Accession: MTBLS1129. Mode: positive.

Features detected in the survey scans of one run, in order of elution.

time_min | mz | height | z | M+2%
2.22 | 446.263 | 3.3e3 | 1 | -
2.22 | 173.080 | 2.8e3 | - | -
2.23 | 236.999 | 3.8e3 | - | -
2.23 | 275.107 | 3.4e3 | - | -
2.23 | 228.100 | 3.3e3 | - | -
2.23 | 365.214 | 7.1e3 | - | -
2.24 | 485.357 | 1.2e4 | 1 | -
2.24 | 243.184 | 6.4e3 | 2 | -
2.24 | 402.190 | 3.2e3 | 2 | -
2.24 | 274.965 | 3.0e3 | - | -
2.25 | 218.151 | 7.6e3 | - | -
2.25 | 70.013 | 5.5e3 | - | -
2.26 | 129.979 | 4.2e3 | - | -
2.26 | 391.229 | 1.3e4 | 3 | -
2.26 | 220.023 | 2.7e3 | - | -
2.27 | 229.152 | 5.4e3 | - | -
2.27 | 213.115 | 2.9e3 | - | -
2.27 | 169.045 | 4.8e3 | - | -
2.27 | 195.966 | 3.1e3 | - | -
2.27 | 304.176 | 2.7e3 | - | -
2.28 | 279.096 | 6.6e3 | - | -
2.28 | 139.987 | 5.0e3 | - | -
2.28 | 147.035 | 2.9e3 | - | -
2.28 | 272.936 | 7.6e3 | - | -
2.28 | 454.740 | 4.9e3 | 2 | -
2.28 | 256.954 | 3.0e3 | - | -
2.28 | 181.072 | 2.6e3 | - | -
2.29 | 173.928 | 3.2e3 | - | -
2.29 | 157.083 | 2.7e3 | - | -
2.30 | 239.149 | 1.6e4 | - | -
2.30 | 136.062 | 7.3e3 | - | -
2.30 | 277.103 | 5.8e3 | - | -
2.30 | 297.172 | 2.7e3 | - | -
2.30 | 241.979 | 2.7e3 | - | -
2.30 | 340.685 | 2.6e3 | 2 | -
2.30 | 298.097 | 2.0e4 | - | -
2.30 | 544.055 | 3.9e3 | - | -
2.30 | 561.817 | 3.1e3 | - | -
2.30 | 330.202 | 3.1e3 | - | -
2.30 | 360.019 | 2.9e3 | - | -
2.31 | 477.257 | 6.9e3 | 3 | -
2.31 | 494.259 | 5.0e3 | - | -
2.31 | 494.010 | 4.9e3 | 2 | -
2.31 | 230.141 | 4.8e3 | - | -
2.31 | 198.938 | 3.7e3 | - | -
2.31 | 353.218 | 3.4e3 | - | -
2.31 | 543.804 | 2.9e3 | 2 | -
2.31 | 352.678 | 2.6e3 | - | -
2.32 | 551.560 | 3.8e3 | - | -
2.32 | 551.312 | 3.0e3 | 2 | -
2.33 | 434.569 | 7.8e3 | 3 | -
2.33 | 229.152 | 6.8e3 | - | -
2.33 | 241.976 | 2.8e3 | - | -
2.33 | 276.181 | 4.8e3 | - | -
2.33 | 373.000 | 4.6e3 | - | -
2.33 | 302.196 | 3.7e3 | - | -
2.34 | 159.092 | 1.7e4 | - | -
2.34 | 289.049 | 1.4e4 | - | -
2.34 | 117.058 | 1.3e4 | - | -
2.34 | 132.081 | 1.3e4 | - | -
2.34 | 115.054 | 1.2e4 | - | -
2.34 | 130.064 | 8.7e3 | - | -
2.34 | 188.318 | 8.0e3 | - | -
2.34 | 142.065 | 7.3e3 | - | -
2.34 | 306.040 | 6.0e3 | - | -
2.34 | 498.068 | 5.3e3 | - | -
2.34 | 497.864 | 5.2e3 | - | -
2.34 | 145.083 | 5.1e3 | - | -
2.34 | 160.076 | 4.2e3 | - | -
2.34 | 341.011 | 2.9e3 | - | -
2.34 | 302.082 | 2.7e3 | - | -
2.34 | 255.013 | 2.7e3 | - | -
2.34 | 622.327 | 1.1e4 | - | -
2.34 | 622.073 | 7.7e3 | 2 | -
2.34 | 498.063 | 5.7e3 | - | -
2.34 | 443.245 | 5.4e3 | - | -
2.34 | 442.995 | 5.1e3 | 2 | -
2.34 | 498.265 | 4.1e3 | - | -
2.34 | 622.828 | 3.6e3 | - | -
2.35 | 590.317 | 8.2e3 | 3 | -
2.35 | 566.690 | 3.0e3 | - | -
2.35 | 654.339 | 2.7e3 | - | -
2.36 | 439.241 | 9.0e3 | 3 | -
2.36 | 590.064 | 4.4e3 | - | -
2.36 | 472.452 | 3.3e3 | - | -
2.36 | 255.010 | 2.8e3 | - | -
2.37 | 708.356 | 5.4e3 | - | -
2.37 | 566.887 | 4.4e3 | - | -
2.37 | 708.106 | 3.9e3 | 2 | -
2.37 | 567.090 | 3.5e3 | - | -
2.37 | 112.978 | 1.2e4 | - | -
2.37 | 386.629 | 5.8e3 | - | -
2.37 | 734.299 | 4.3e3 | - | -
2.37 | 456.768 | 2.7e3 | 2 | -
2.38 | 577.262 | 9.9e3 | 1 | -
2.38 | 494.020 | 8.6e3 | - | -
2.38 | 272.936 | 7.4e3 | - | -
2.38 | 297.171 | 4.5e3 | 2 | -
2.38 | 658.357 | 3.3e3 | 3 | -
2.38 | 410.226 | 2.6e3 | - | -
